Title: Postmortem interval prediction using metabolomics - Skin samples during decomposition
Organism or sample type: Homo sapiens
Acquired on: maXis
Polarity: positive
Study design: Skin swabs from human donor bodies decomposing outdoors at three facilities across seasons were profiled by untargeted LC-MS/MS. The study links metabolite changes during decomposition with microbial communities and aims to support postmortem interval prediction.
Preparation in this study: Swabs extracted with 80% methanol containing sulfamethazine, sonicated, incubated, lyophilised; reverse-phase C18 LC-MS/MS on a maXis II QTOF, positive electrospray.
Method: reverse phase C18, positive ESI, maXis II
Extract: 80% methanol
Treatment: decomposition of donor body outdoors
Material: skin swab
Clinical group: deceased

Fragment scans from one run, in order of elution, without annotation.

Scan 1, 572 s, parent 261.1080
strong (>30%): 261.104
medium (5-30%): 155.744

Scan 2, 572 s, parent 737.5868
strong (>30%): 737.579
medium (5-30%): 99.083 123.113 163.140 199.216 209.129 209.144 227.200 260.240 383.344 393.083 423.279 443.316 446.223 734.540 734.602 735.516 735.573

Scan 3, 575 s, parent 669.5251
strong (>30%): 309.278 667.495 667.552
medium (5-30%): 222.174 263.061 276.213 295.205 309.239 310.282 313.270 325.207 441.295 503.408 552.326 590.266 607.405 630.365 667.417

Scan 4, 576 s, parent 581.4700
strong (>30%): 581.467
medium (5-30%): 97.104 136.090 180.152 261.214 284.263 287.213 309.218 327.181 327.234 344.287 395.248 395.374 411.363 561.477 579.321 579.397 579.490

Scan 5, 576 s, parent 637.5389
strong (>30%): 126.103 194.110 279.225 288.199 290.193 309.278 325.190 337.095 618.553 635.527
medium (5-30%): 165.081 198.090 233.221 289.997 365.256 501.433 609.059 635.437

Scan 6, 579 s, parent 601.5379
strong (>30%): 269.252 283.266
medium (5-30%): 196.117 227.137 256.233 257.249 269.204 270.239 284.234 284.267 286.143 297.265 297.288 311.255 311.291 318.162 365.139 417.323

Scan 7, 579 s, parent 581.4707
strong (>30%): 579.489 581.479
medium (5-30%): 97.093 225.115 231.012 237.210 250.245 262.254 263.250 281.241 299.258 325.155 327.221 523.264 560.459 562.506 563.522 579.361

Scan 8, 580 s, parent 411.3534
strong (>30%): 411.359
medium (5-30%): 81.070 107.085 173.099 174.991 176.118 178.165 201.035 211.251 219.207 225.165 233.233 244.153 271.213 276.260 392.435 409.179 409.381

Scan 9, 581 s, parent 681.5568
strong (>30%): 365.133 681.557
medium (5-30%): 337.038 337.100 366.142 679.499 679.553
weak (<5%): 87.062 189.083 199.145 338.119 341.281 349.021 363.242 366.093 407.373 417.697 496.244

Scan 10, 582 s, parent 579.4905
strong (>30%): 579.490
medium (5-30%): 262.251 327.233 562.523 563.526 577.408
weak (<5%): 93.067 95.052 123.118 233.180 262.211 263.256 282.199 306.314 338.125 365.088 467.434 576.458

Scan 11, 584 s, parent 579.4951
strong (>30%): 579.500
medium (5-30%): 262.228 262.251 562.500
weak (<5%): 93.078 95.053 182.164 219.213 252.725 283.260 308.245 324.151 532.519 533.519 560.561 562.453 577.238 577.493

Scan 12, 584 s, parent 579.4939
strong (>30%): 133.096 138.096 140.098 237.024 262.212 262.249 264.269 281.253 282.271 284.269 315.294 457.437 506.255 544.478 562.531 576.461 576.573 577.480

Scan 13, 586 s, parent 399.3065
strong (>30%): 163.081 271.236 381.300 382.301 397.293 397.373
medium (5-30%): 338.118

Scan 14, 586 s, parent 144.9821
strong (>30%): 121.967 144.981
medium (5-30%): 92.949 103.932 103.953 114.958 116.969 123.968

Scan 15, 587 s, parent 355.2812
strong (>30%): 355.284
medium (5-30%): 159.193 215.043 227.051

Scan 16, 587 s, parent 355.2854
strong (>30%): 97.100 187.091 349.960 353.240

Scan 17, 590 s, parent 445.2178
strong (>30%): 389.151 443.337 445.224
medium (5-30%): 97.071 107.968 183.167 243.131 259.017 315.094 316.105 334.113 371.143 375.069 421.390 426.265

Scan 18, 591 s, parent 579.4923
strong (>30%): 579.495
weak (<5%): 197.119 207.123 210.073 227.201 243.179 298.241 323.235 327.224 365.114 434.278 512.413 532.920 576.102 576.459 577.395 577.473 577.520

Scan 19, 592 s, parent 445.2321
strong (>30%): 233.074 315.102 316.085 361.188 443.324
medium (5-30%): 107.966 132.098 181.941 229.101 239.150 253.192 259.036 384.410 390.187 428.254 428.374 443.365 443.467

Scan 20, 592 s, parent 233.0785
strong (>30%): 233.076
weak (<5%): 115.831

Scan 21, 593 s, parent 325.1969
strong (>30%): 215.894 218.852 256.886 265.088 294.165 323.201
medium (5-30%): 163.882 284.911

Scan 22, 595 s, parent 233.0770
strong (>30%): 233.078
weak (<5%): 186.881

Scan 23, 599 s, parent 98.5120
strong (>30%): 78.000 87.007 90.948 98.510
